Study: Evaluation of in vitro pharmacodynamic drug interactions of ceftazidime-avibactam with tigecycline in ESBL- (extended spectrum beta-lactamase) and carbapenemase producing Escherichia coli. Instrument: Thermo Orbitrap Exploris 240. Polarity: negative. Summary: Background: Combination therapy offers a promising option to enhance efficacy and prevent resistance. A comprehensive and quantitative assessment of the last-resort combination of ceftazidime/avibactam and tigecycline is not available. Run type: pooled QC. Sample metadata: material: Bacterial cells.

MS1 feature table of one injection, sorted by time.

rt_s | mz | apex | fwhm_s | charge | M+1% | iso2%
97 | 227.7937 | 5.8e5 | 3 | - | - | -
97 | 87.0452 | 5.7e5 | 16 | - | - | -
97 | 241.0830 | 4.7e5 | 2 | - | - | -
97 | 424.2474 | 4.3e5 | 6 | - | - | -
97 | 153.0671 | 1.3e5 | 3 | - | - | -
97 | 185.0932 | 1.4e5 | 3 | - | - | -
97 | 438.2628 | 9.9e4 | 4 | - | - | -
98 | 141.0170 | 9.2e5 | 6 | - | - | -
98 | 412.3182 | 1.1e5 | 4 | - | - | -
99 | 181.9918 | 4.1e5 | 7 | - | - | -
99 | 134.8947 | 4.0e5 | 31 | - | - | -
99 | 129.0194 | 1.3e5 | 4 | - | - | -
99 | 137.0245 | 1.3e5 | 4 | - | - | -
99 | 136.8918 | 1.2e5 | 30 | - | - | -
99 | 187.0184 | 7.9e4 | 4 | - | - | -
99 | 196.0711 | 1.8e5 | 4 | - | - | -
99 | 285.1124 | 1.4e5 | 3 | - | - | -
99 | 714.0409 | 8.0e4 | 4 | - | - | -
100 | 106.0411 | 1.6e6 | 2 | - | - | -
101 | 186.1136 | 2.2e5 | 9 | 1 | 12 | -
101 | 163.0402 | 1.0e6 | 6 | 1 | 11 | -
101 | 169.8337 | 6.9e5 | 6 | - | - | -
101 | 91.0554 | 2.0e5 | 6 | - | - | -
101 | 335.1170 | 7.3e4 | 9 | - | - | -
102 | 61.0181 | 2.3e6 | 9 | - | - | -
102 | 134.8662 | 3.6e5 | 81 | - | - | -
102 | 112.0170 | 3.0e5 | 2 | - | - | -
102 | 269.0700 | 9.9e4 | 6 | - | - | -
102 | 245.0292 | 3.5e5 | 3 | - | - | -
102 | 133.9918 | 3.4e5 | 4 | - | - | -
102 | 109.0409 | 3.0e5 | 3 | - | - | -
102 | 107.0364 | 2.6e5 | 3 | - | - | -
102 | 208.9185 | 1.9e5 | 4 | - | - | -
102 | 132.0568 | 1.8e5 | 3 | - | - | -
102 | 92.0254 | 1.8e5 | 3 | - | - | -
102 | 261.0031 | 1.4e5 | 3 | - | - | -
102 | 193.0231 | 1.4e5 | 4 | - | - | -
102 | 120.0568 | 1.3e5 | 3 | - | - | -
102 | 153.0228 | 8.5e4 | 3 | - | - | -
102 | 147.0678 | 8.2e4 | 4 | - | - | -
102 | 136.0517 | 7.1e4 | 4 | - | - | -
103 | 171.8319 | 3.0e5 | 7 | - | - | -
103 | 210.9162 | 8.0e4 | 4 | - | - | -
103 | 160.9356 | 7.8e4 | 28 | - | - | -
104 | 132.8679 | 1.4e6 | 43 | - | - | -
104 | 134.8650 | 8.3e5 | 64 | - | - | -
104 | 136.8633 | 3.4e5 | 11 | - | - | -
104 | 180.0337 | 5.6e5 | 3 | - | - | -
105 | 163.0839 | 8.5e4 | 4 | - | - | -
105 | 163.9084 | 7.9e4 | 5 | - | - | -
106 | 145.0871 | 2.1e5 | 13 | - | - | -
106 | 285.1456 | 1.9e5 | 6 | 1 | 17 | -
106 | 163.0766 | 7.5e4 | 6 | - | - | -
107 | 315.0947 | 9.4e4 | 5 | - | - | -
107 | 155.8743 | 4.4e5 | 4 | - | - | -
107 | 157.8724 | 1.9e5 | 2 | - | - | -
107 | 159.8695 | 7.5e4 | 4 | - | - | -
107 | 173.0205 | 7.3e4 | 4 | - | - | -
109 | 106.0411 | 1.1e6 | 3 | - | - | -
109 | 65.0145 | 1.0e6 | 9 | - | - | -
109 | 83.0251 | 7.5e5 | 12 | - | - | -
109 | 181.0178 | 1.4e5 | 4 | - | - | -
109 | 167.8368 | 6.8e5 | 17 | - | - | -
109 | 233.1045 | 2.3e5 | 5 | 1 | 18 | -
110 | 61.0181 | 2.3e6 | 7 | - | - | -
110 | 136.8633 | 2.8e5 | 5 | - | - | -
110 | 166.0511 | 1.3e5 | 9 | - | - | -
111 | 156.9910 | 3.0e5 | 10 | - | - | -
111 | 271.1663 | 1.6e5 | 7 | - | - | -
111 | 255.9898 | 8.9e4 | 4 | - | - | -
111 | 100.9337 | 8.7e4 | 9 | - | - | -
112 | 141.0170 | 1.3e6 | 11 | - | - | -
112 | 253.2173 | 9.4e5 | 255 | 1 | 17 | -
112 | 267.0922 | 1.4e5 | 5 | - | - | -
112 | 263.0440 | 7.6e4 | 4 | - | - | -
113 | 203.0351 | 4.3e5 | 3 | 1 | 12 | -
113 | 214.1450 | 1.4e5 | 8 | 1 | 15 | -
113 | 277.1557 | 7.9e4 | 6 | - | - | -
114 | 202.0267 | 7.6e4 | 5 | - | - | -
114 | 156.9909 | 2.9e5 | 3 | - | - | -
116 | 167.8368 | 6.8e5 | 16 | - | - | -
116 | 61.0181 | 2.2e6 | 4 | - | - | -
116 | 342.2401 | 7.5e5 | 8 | 1 | 17 | -
116 | 210.9317 | 8.3e4 | 21 | - | - | -
117 | 378.2170 | 4.2e5 | 8 | 1 | 18 | 37
117 | 405.2359 | 3.6e5 | 9 | 1 | 22 | -
117 | 208.9347 | 1.8e5 | 39 | - | - | -
117 | 141.0170 | 1.3e6 | 6 | - | - | -
119 | 61.0181 | 2.0e6 | 3 | - | - | -
119 | 156.9909 | 3.3e5 | 16 | - | - | -
119 | 690.5061 | 1.3e5 | 15 | - | - | -
119 | 147.0122 | 1.1e5 | 6 | - | - | -
119 | 172.8301 | 6.9e4 | 31 | - | - | -
119 | 106.0411 | 1.6e6 | 3 | 1 | 5 | -
119 | 65.0145 | 5.6e5 | 10 | - | - | -
119 | 145.0521 | 8.0e4 | 3 | - | - | -
120 | 329.1527 | 1.3e5 | 44 | - | - | -
121 | 171.8319 | 2.6e5 | 40 | - | - | -
122 | 141.0170 | 1.2e6 | 9 | - | - | -
122 | 136.8632 | 2.9e5 | 4 | - | - | -
122 | 355.1879 | 8.3e4 | 33 | 1 | 22 | -
122 | 180.9236 | 2.0e5 | 52 | - | - | -
122 | 194.8557 | 9.1e4 | 28 | - | - | -
122 | 338.1611 | 8.1e4 | 8 | - | - | -
123 | 173.8292 | 9.8e4 | 46 | - | - | -
123 | 232.9247 | 9.0e4 | 60 | - | - | -
124 | 170.8333 | 1.2e5 | 31 | - | - | -
124 | 293.0546 | 9.0e4 | 5 | - | - | -
124 | 277.1556 | 8.6e4 | 5 | - | - | -
124 | 182.9216 | 8.4e4 | 29 | - | - | -
124 | 136.8632 | 2.7e5 | 6 | - | - | -
124 | 320.0735 | 1.1e5 | 5 | - | - | -
126 | 124.9914 | 1.7e6 | 2 | - | - | -
128 | 61.0181 | 2.2e6 | 12 | - | - | -
128 | 354.2037 | 1.8e5 | 9 | 1 | 23 | -
129 | 96.9601 | 1.8e5 | 4 | - | - | -
129 | 419.1749 | 8.5e4 | 4 | - | - | -
129 | 106.0411 | 1.3e6 | 4 | - | - | -
129 | 83.0251 | 6.1e5 | 19 | - | - | -
129 | 65.0145 | 5.7e5 | 10 | - | - | -
129 | 480.2022 | 4.4e5 | 4 | 1 | 19 | -
129 | 466.1865 | 3.7e5 | 5 | 1 | 19 | -
129 | 209.9690 | 3.1e5 | 5 | - | - | -
129 | 272.9720 | 7.8e4 | 4 | - | - | -
129 | 145.0520 | 7.0e4 | 4 | - | - | -
130 | 136.8632 | 2.5e5 | 3 | - | - | -
130 | 497.1673 | 9.3e4 | 14 | 1 | 30 | -
131 | 390.1806 | 1.8e5 | 9 | 1 | 18 | -
131 | 248.0801 | 1.7e5 | 14 | 2 | 29 | -
131 | 417.1995 | 2.1e5 | 11 | - | - | -
131 | 107.0445 | 8.4e4 | 5 | - | - | -
132 | 73.0295 | 9.2e5 | 10 | - | - | -
132 | 165.0228 | 1.4e5 | 7 | - | - | -
133 | 155.0019 | 4.9e5 | 11 | - | - | -
133 | 61.0181 | 2.1e6 | 3 | - | - | -
133 | 136.8633 | 2.5e5 | 7 | - | - | -
134 | 126.9530 | 4.7e5 | 4 | - | - | -
134 | 61.0181 | 2.1e6 | 2 | - | - | -
134 | 115.0401 | 8.1e5 | 7 | 1 | 5 | -
135 | 146.9660 | 4.7e5 | 21 | - | - | -
135 | 168.8364 | 8.1e4 | 32 | - | - | -
136 | 61.0182 | 2.0e6 | 4 | - | - | -
136 | 156.9910 | 3.3e5 | 5 | - | - | -
137 | 134.0473 | 1.4e6 | 4 | 1 | 6 | 3
138 | 179.0382 | 1.3e5 | 29 | - | - | -
138 | 107.0364 | 1.1e5 | 5 | - | - | -
138 | 145.0522 | 1.1e5 | 4 | - | - | -
138 | 107.0445 | 9.4e4 | 4 | - | - | -
138 | 132.0568 | 9.3e4 | 5 | - | - | -
138 | 130.0412 | 8.2e4 | 4 | - | - | -
139 | 132.8679 | 1.0e6 | 3 | - | - | -
139 | 690.5063 | 7.4e4 | 9 | - | - | -
139 | 134.0473 | 1.7e6 | 6 | 1 | 5 | 2
139 | 131.0715 | 5.7e5 | 18 | 1 | 7 | -
139 | 135.0313 | 2.7e5 | 6 | - | - | -
139 | 197.0430 | 2.6e5 | 7 | 1 | 5 | -
139 | 231.9457 | 1.9e5 | 8 | - | - | -
139 | 233.9435 | 1.1e5 | 7 | - | - | -
139 | 170.0240 | 7.2e4 | 7 | - | - | -
140 | 61.0181 | 2.1e6 | 6 | - | - | -
141 | 243.1714 | 4.0e5 | 10 | 1 | 12 | -
141 | 136.8632 | 2.6e5 | 5 | - | - | -
141 | 233.1045 | 8.2e4 | 7 | - | - | -
141 | 61.0181 | 2.1e6 | 3 | - | - | -
141 | 146.9661 | 4.1e5 | 3 | - | - | -
142 | 135.0313 | 3.5e5 | 3 | - | - | -
143 | 106.0411 | 1.1e6 | 4 | - | - | -
143 | 435.1557 | 7.9e4 | 6 | 1 | 15 | -
143 | 124.0517 | 7.9e4 | 4 | - | - | -
143 | 82.9541 | 9.7e5 | 2 | - | - | -
143 | 65.0145 | 5.8e5 | 6 | - | - | -
143 | 156.9909 | 3.0e5 | 4 | - | - | -
143 | 372.1602 | 1.0e5 | 7 | 1 | 25 | -
143 | 66.0098 | 8.4e4 | 4 | - | - | -
143 | 90.0098 | 7.4e4 | 3 | - | - | -
144 | 329.0853 | 5.8e5 | 9 | 1 | 11 | -
144 | 155.0018 | 4.8e5 | 13 | - | - | -
144 | 302.0662 | 1.3e6 | 9 | 1 | 11 | 31
144 | 135.0313 | 4.3e5 | 4 | - | - | -
145 | 61.0181 | 2.1e6 | 4 | - | - | -
145 | 132.8679 | 9.6e5 | 81 | - | - | -
145 | 156.9910 | 3.1e5 | 4 | - | - | -
145 | 312.0951 | 1.9e5 | 8 | 1 | 15 | -
145 | 309.1705 | 1.2e5 | 12 | 1 | 20 | -
146 | 326.1108 | 1.6e6 | 7 | 1 | 13 | -
146 | 266.0895 | 5.4e5 | 7 | 1 | 9 | -
146 | 424.1497 | 4.4e5 | 6 | 1 | 18 | 30
146 | 456.1216 | 9.6e4 | 5 | 1 | 23 | 39
146 | 117.9969 | 8.5e4 | 6 | - | - | -
146 | 167.9318 | 3.8e5 | 6 | - | - | -
146 | 350.0513 | 2.8e5 | 5 | 1 | 14 | 33
146 | 190.8946 | 1.4e5 | 4 | - | - | -
146 | 169.9289 | 1.3e5 | 6 | - | - | -
146 | 377.1378 | 7.4e4 | 6 | - | - | -
147 | 84.9512 | 1.6e6 | 6 | - | - | -
147 | 188.8976 | 1.9e5 | 4 | - | - | -
148 | 327.0239 | 1.0e5 | 6 | - | - | -
148 | 61.0181 | 2.1e6 | 4 | - | - | -
148 | 133.9918 | 6.3e5 | 3 | - | - | -
149 | 61.0181 | 2.1e6 | 3 | - | - | -
149 | 136.8633 | 2.4e5 | 8 | - | - | -
151 | 61.0181 | 2.1e6 | 4 | - | - | -
151 | 65.0145 | 9.9e5 | 5 | - | - | -
151 | 83.0251 | 7.9e5 | 4 | - | - | -
151 | 124.0517 | 1.0e5 | 4 | - | - | -
151 | 135.0313 | 7.0e5 | 12 | - | - | -
151 | 374.1726 | 9.8e4 | 7 | 1 | 18 | -
152 | 133.9918 | 1.7e6 | 4 | 1 | 3 | 4
152 | 80.9652 | 1.1e5 | 7 | - | - | -
153 | 73.0295 | 1.0e6 | 13 | - | - | -
153 | 167.8368 | 4.0e5 | 5 | - | - | -
153 | 171.8319 | 1.5e5 | 18 | - | - | -
153 | 172.9580 | 1.2e5 | 81 | - | - | -
154 | 73.0295 | 9.9e5 | 5 | - | - | -
154 | 136.8632 | 2.3e5 | 8 | - | - | -
155 | 141.0170 | 1.3e6 | 9 | - | - | -
155 | 167.8367 | 3.9e5 | 4 | - | - | -
155 | 182.9216 | 7.0e4 | 21 | - | - | -
156 | 146.9660 | 6.7e5 | 11 | - | - | -
156 | 156.9910 | 3.2e5 | 14 | - | - | -
156 | 264.0295 | 2.2e5 | 6 | 1 | 9 | -
156 | 60.0174 | 8.7e4 | 5 | - | - | -
156 | 61.0181 | 2.1e6 | 3 | - | - | -
157 | 106.0411 | 1.0e6 | 2 | - | - | -
157 | 60.0183 | 9.3e4 | 4 | - | - | -
158 | 168.8363 | 7.8e4 | 12 | - | - | -
158 | 172.8301 | 7.3e4 | 10 | - | - | -
158 | 94.9950 | 1.9e5 | 7 | - | - | -
158 | 170.8333 | 1.4e5 | 12 | - | - | -
158 | 236.9529 | 7.3e4 | 14 | - | - | -
159 | 61.0181 | 2.1e6 | 2 | - | - | -
159 | 241.9963 | 7.7e4 | 9 | 2 | 32 | -
159 | 73.0295 | 1.0e6 | 3 | - | - | -
159 | 65.0145 | 3.4e5 | 3 | 1 | 7 | -
160 | 135.0313 | 1.6e6 | 3 | - | - | -
160 | 202.1086 | 9.6e4 | 9 | - | - | -
161 | 83.0251 | 5.7e5 | 9 | - | - | -
161 | 109.0408 | 1.9e5 | 4 | - | - | -
161 | 145.0521 | 1.4e5 | 3 | - | - | -
161 | 132.0569 | 1.2e5 | 3 | - | - | -
161 | 107.0364 | 1.1e5 | 3 | - | - | -
161 | 107.0445 | 1.0e5 | 8 | - | - | -
161 | 130.0412 | 9.1e4 | 3 | - | - | -
161 | 120.0568 | 8.3e4 | 3 | - | - | -
161 | 118.0412 | 7.8e4 | 6 | - | - | -
161 | 133.0521 | 6.9e4 | 3 | - | - | -
161 | 157.0522 | 6.9e4 | 3 | - | - | -
161 | 121.0296 | 6.3e5 | 4 | - | - | -
161 | 224.8036 | 9.8e4 | 5 | - | - | -
164 | 376.1649 | 4.8e5 | 12 | 1 | 19 | 33
164 | 132.0568 | 8.1e4 | 2 | - | - | -
164 | 65.9986 | 6.9e4 | 6 | - | - | -
164 | 61.0181 | 2.1e6 | 2 | - | - | -
164 | 121.0296 | 1.1e6 | 3 | 1 | 7 | -
164 | 403.1839 | 8.0e5 | 11 | 1 | 19 | -
165 | 340.1880 | 1.1e6 | 11 | 1 | 17 | -
165 | 73.0295 | 1.0e6 | 8 | - | - | -
165 | 303.0835 | 7.2e4 | 8 | - | - | -
166 | 61.0183 | 2.1e6 | 4 | - | - | -
166 | 155.0018 | 4.3e5 | 5 | - | - | -
166 | 136.8633 | 2.2e5 | 13 | - | - | -
166 | 136.0283 | 1.2e5 | 9 | - | - | -
166 | 179.0382 | 1.2e5 | 9 | - | - | -
166 | 61.9874 | 7.1e4 | 4 | - | - | -
167 | 121.0296 | 1.3e6 | 6 | - | - | -
167 | 379.1012 | 2.8e5 | 7 | 1 | 14 | -
168 | 61.0181 | 2.2e6 | 4 | - | - | -
168 | 232.9297 | 9.9e4 | 8 | - | - | -
168 | 293.0517 | 4.8e5 | 9 | 1 | 12 | -
168 | 309.0257 | 2.7e5 | 8 | 1 | 10 | -
168 | 192.9899 | 8.9e4 | 11 | - | - | -
169 | 220.0089 | 2.9e5 | 11 | - | - | -
169 | 71.0139 | 1.6e5 | 16 | - | - | -
169 | 217.0343 | 1.5e5 | 11 | 1 | 10 | -
169 | 115.0037 | 3.8e5 | 13 | - | - | -
169 | 377.2046 | 1.0e5 | 9 | 1 | 20 | -
169 | 136.9914 | 8.1e4 | 10 | - | - | -
170 | 171.0080 | 1.2e5 | 12 | - | - | -
171 | 314.2086 | 2.3e5 | 9 | 1 | 19 | -
171 | 61.0181 | 2.0e6 | 4 | - | - | -
173 | 65.0145 | 6.3e5 | 6 | - | - | -
173 | 109.0408 | 1.7e5 | 6 | - | - | -
173 | 107.0364 | 1.3e5 | 6 | - | - | -
173 | 124.0517 | 1.1e5 | 4 | - | - | -
173 | 92.0255 | 1.0e5 | 12 | - | - | -
173 | 130.0412 | 8.4e4 | 3 | - | - | -
173 | 132.0568 | 7.8e4 | 9 | - | - | -
173 | 133.0520 | 7.1e4 | 6 | - | - | -
173 | 136.8633 | 1.9e5 | 7 | - | - | -
174 | 73.0295 | 9.7e5 | 26 | - | - | -
174 | 110.9758 | 3.6e5 | 7 | - | - | -
174 | 101.0245 | 1.4e5 | 13 | - | - | -
175 | 129.0194 | 2.2e5 | 16 | - | - | -
176 | 146.9660 | 7.4e5 | 9 | - | - | -
176 | 155.0019 | 4.5e5 | 14 | - | - | -
176 | 190.0372 | 1.1e5 | 15 | - | - | -
176 | 167.8368 | 3.8e5 | 8 | - | - | -
176 | 65.0145 | 3.0e5 | 4 | - | - | -
177 | 172.8301 | 8.2e4 | 12 | - | - | -
178 | 171.8319 | 1.5e5 | 13 | - | - | -
178 | 156.9910 | 3.6e5 | 18 | - | - | -
178 | 170.8334 | 1.6e5 | 13 | - | - | -
178 | 172.0981 | 1.5e5 | 9 | 1 | 9 | -
179 | 194.9059 | 2.1e5 | 15 | - | - | -
180 | 65.0145 | 3.1e5 | 4 | - | - | -
180 | 179.0382 | 1.3e5 | 22 | - | - | -
180 | 136.8633 | 1.7e5 | 4 | - | - | -
180 | 149.0279 | 1.3e5 | 17 | - | - | -
180 | 168.8364 | 1.1e5 | 11 | - | - | -
181 | 229.1558 | 7.6e5 | 14 | 1 | 10 | -
181 | 167.8368 | 3.9e5 | 8 | - | - | -
181 | 169.8337 | 3.5e5 | 13 | - | - | -
182 | 146.9661 | 9.1e5 | 6 | - | - | -
183 | 180.9237 | 1.7e5 | 43 | - | - | -
183 | 182.9216 | 6.9e4 | 43 | - | - | -
185 | 136.8633 | 1.6e5 | 2 | - | - | -
186 | 194.8558 | 1.8e5 | 11 | - | - | -
187 | 217.8782 | 1.5e5 | 11 | - | - | -
187 | 197.8523 | 1.0e5 | 12 | - | - | -
188 | 61.0181 | 2.0e6 | 4 | - | - | -
188 | 136.8633 | 1.6e5 | 5 | - | - | -
188 | 195.8553 | 9.6e4 | 11 | - | - | -
188 | 146.9660 | 2.2e6 | 6 | - | - | -
188 | 433.8468 | 9.8e4 | 7 | - | - | -
189 | 221.8747 | 4.3e5 | 7 | - | - | -
189 | 161.9137 | 2.7e5 | 8 | - | - | -
189 | 223.8726 | 2.4e5 | 7 | - | - | -
189 | 162.9400 | 1.7e5 | 7 | - | - | -
189 | 159.8869 | 1.4e5 | 7 | - | - | -
189 | 231.9435 | 9.1e4 | 7 | - | - | -
189 | 250.8918 | 8.0e4 | 5 | - | - | -
189 | 225.9266 | 7.8e4 | 8 | - | - | -
190 | 244.8972 | 2.0e6 | 6 | 1 | 1 | 2
190 | 243.8993 | 9.4e5 | 9 | - | - | -
190 | 245.8947 | 3.7e5 | 9 | - | - | -
190 | 198.9043 | 2.6e5 | 7 | - | - | -
190 | 248.8936 | 1.8e5 | 5 | - | - | -
190 | 61.0181 | 2.1e6 | 2 | - | - | -
190 | 225.8699 | 7.0e4 | 7 | - | - | -
191 | 106.0411 | 1.6e6 | 2 | 1 | 6 | -
191 | 107.0364 | 1.1e5 | 2 | - | - | -
191 | 145.0521 | 9.7e4 | 3 | - | - | -
191 | 417.8730 | 8.3e4 | 7 | - | - | -
191 | 124.0517 | 7.8e4 | 4 | - | - | -
191 | 132.0568 | 7.7e4 | 2 | - | - | -
191 | 61.0181 | 2.2e6 | 4 | - | - | -
191 | 304.1150 | 2.2e5 | 16 | - | - | -
193 | 356.1718 | 3.6e5 | 114 | 1 | 20 | -
193 | 136.8633 | 1.6e5 | 6 | - | - | -
193 | 196.8530 | 1.2e5 | 14 | - | - | -
194 | 99.0088 | 6.4e5 | 6 | - | - | -
194 | 169.8336 | 2.0e5 | 4 | - | - | -
194 | 179.0382 | 1.1e5 | 4 | - | - | -
195 | 61.0181 | 2.1e6 | 5 | - | - | -
196 | 153.0194 | 2.4e5 | 11 | - | - | -
196 | 155.0018 | 4.6e5 | 12 | - | - | -
196 | 83.0251 | 3.9e5 | 7 | - | - | -
196 | 171.8318 | 1.3e5 | 6 | - | - | -
197 | 340.2244 | 7.7e4 | 11 | - | - | -
198 | 167.8368 | 4.3e5 | 19 | - | - | -
198 | 129.0558 | 4.2e5 | 11 | 1 | 6 | -
198 | 61.0181 | 2.1e6 | 5 | - | - | -
199 | 169.8337 | 3.8e5 | 9 | - | - | -
199 | 136.8633 | 1.5e5 | 3 | - | - | -
199 | 61.0182 | 2.1e6 | 4 | - | - | -
199 | 170.8333 | 1.3e5 | 23 | - | - | -
200 | 99.0088 | 1.1e6 | 6 | - | - | -
200 | 155.0018 | 4.7e5 | 4 | - | - | -
201 | 106.0411 | 1.5e6 | 3 | 1 | 4 | -
201 | 65.0145 | 4.4e5 | 12 | - | - | -
201 | 109.0408 | 1.6e5 | 3 | - | - | -
201 | 145.0521 | 1.1e5 | 3 | - | - | -
201 | 107.0363 | 9.3e4 | 3 | - | - | -
201 | 124.0517 | 8.8e4 | 3 | - | - | -
201 | 92.0254 | 7.6e4 | 3 | - | - | -
201 | 130.0412 | 6.9e4 | 3 | - | - | -
202 | 131.0351 | 5.3e5 | 12 | - | - | -
202 | 179.0382 | 1.2e5 | 6 | - | - | -
202 | 213.0381 | 1.1e5 | 11 | - | - | -
202 | 171.0679 | 8.2e4 | 3 | - | - | -
203 | 168.8364 | 7.6e4 | 23 | - | - | -
203 | 185.0748 | 7.5e4 | 17 | - | - | -
203 | 61.0181 | 2.0e6 | 5 | - | - | -
203 | 73.0295 | 9.9e5 | 6 | - | - | -
203 | 136.8633 | 1.5e5 | 7 | - | - | -
205 | 171.8319 | 1.5e5 | 9 | - | - | -
205 | 162.0422 | 1.2e5 | 12 | 1 | 7 | -
205 | 330.2036 | 9.5e4 | 29 | 1 | 17 | -
205 | 196.9944 | 7.5e4 | 31 | - | - | -
206 | 190.0544 | 8.5e4 | 12 | - | - | -
206 | 85.0295 | 1.8e5 | 19 | - | - | -
207 | 275.1037 | 1.5e5 | 10 | - | - | -
210 | 61.0181 | 2.1e6 | 11 | - | - | -
210 | 171.8319 | 1.3e5 | 9 | - | - | -
211 | 65.0145 | 4.4e5 | 6 | - | - | -
211 | 107.0364 | 9.5e4 | 3 | - | - | -
211 | 145.0521 | 9.0e4 | 3 | - | - | -
211 | 107.0445 | 8.1e4 | 3 | - | - | -
211 | 133.0521 | 7.2e4 | 3 | - | - | -
212 | 116.9286 | 1.9e5 | 67 | - | - | -
